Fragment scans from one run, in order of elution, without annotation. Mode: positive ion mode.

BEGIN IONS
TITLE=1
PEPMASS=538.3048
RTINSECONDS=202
133.083 84
148.076 70
239.149 87
261.130 77
349.184 99
372.232 66
415.280 61
479.261 100
499.810 56
535.265 59
END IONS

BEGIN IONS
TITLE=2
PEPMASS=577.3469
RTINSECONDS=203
109.025 41
133.083 48
151.101 33
239.144 62
256.178 100
261.125 53
349.181 43
437.232 40
555.296 42
567.303 39
END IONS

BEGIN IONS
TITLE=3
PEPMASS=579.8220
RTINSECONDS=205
89.057 52
153.050 57
327.200 53
349.183 57
371.212 45
393.205 100
394.217 61
435.222 44
523.271 47
555.306 43
END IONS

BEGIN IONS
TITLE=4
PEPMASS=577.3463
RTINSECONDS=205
159.019 57
165.084 60
261.130 60
300.197 93
305.154 87
349.184 100
421.200 62
481.257 97
504.295 56
577.349 64
END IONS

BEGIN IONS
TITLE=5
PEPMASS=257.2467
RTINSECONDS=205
103.075 59
113.060 57
133.104 61
158.105 52
193.054 54
223.047 59
224.073 62
242.097 56
248.113 88
257.244 100
END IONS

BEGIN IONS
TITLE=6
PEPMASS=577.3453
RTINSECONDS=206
241.105 65
261.136 89
361.185 100
393.216 78
415.254 65
423.373 62
505.259 65
525.287 86
555.294 87
567.297 76
END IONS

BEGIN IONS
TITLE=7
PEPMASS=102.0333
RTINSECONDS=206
79.016 75
88.021 100
97.028 39
END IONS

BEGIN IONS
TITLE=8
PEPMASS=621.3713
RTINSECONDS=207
89.061 62
100.054 59
195.129 66
212.151 70
239.145 87
349.188 73
393.213 65
481.253 73
567.312 100
597.353 69
END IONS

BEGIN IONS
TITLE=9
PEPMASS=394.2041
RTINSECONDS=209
127.089 33
175.099 34
201.144 36
203.091 35
213.114 46
216.967 38
231.122 100
273.115 38
359.168 34
366.246 34
END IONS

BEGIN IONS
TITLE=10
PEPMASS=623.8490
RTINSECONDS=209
177.109 100
305.162 43
360.116 42
437.233 47
459.276 71
481.266 42
482.303 37
567.301 57
621.373 49
622.028 51
END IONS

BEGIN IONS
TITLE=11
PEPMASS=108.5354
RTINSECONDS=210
85.493 5
87.006 57
97.027 66
98.016 47
98.511 100
END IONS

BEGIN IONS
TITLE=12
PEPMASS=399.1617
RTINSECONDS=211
99.040 17
185.064 17
226.100 12
231.117 16
233.079 24
327.165 15
371.967 20
394.233 14
397.239 13
399.161 100
END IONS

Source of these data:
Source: Homo sapiens
Mass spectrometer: maXis
Sample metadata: method: C18 positive ESI, maXis Q-TOF; time: week 0; clinical group: healthy; material: skin swab, Arm; treatment: personal products before study
Project: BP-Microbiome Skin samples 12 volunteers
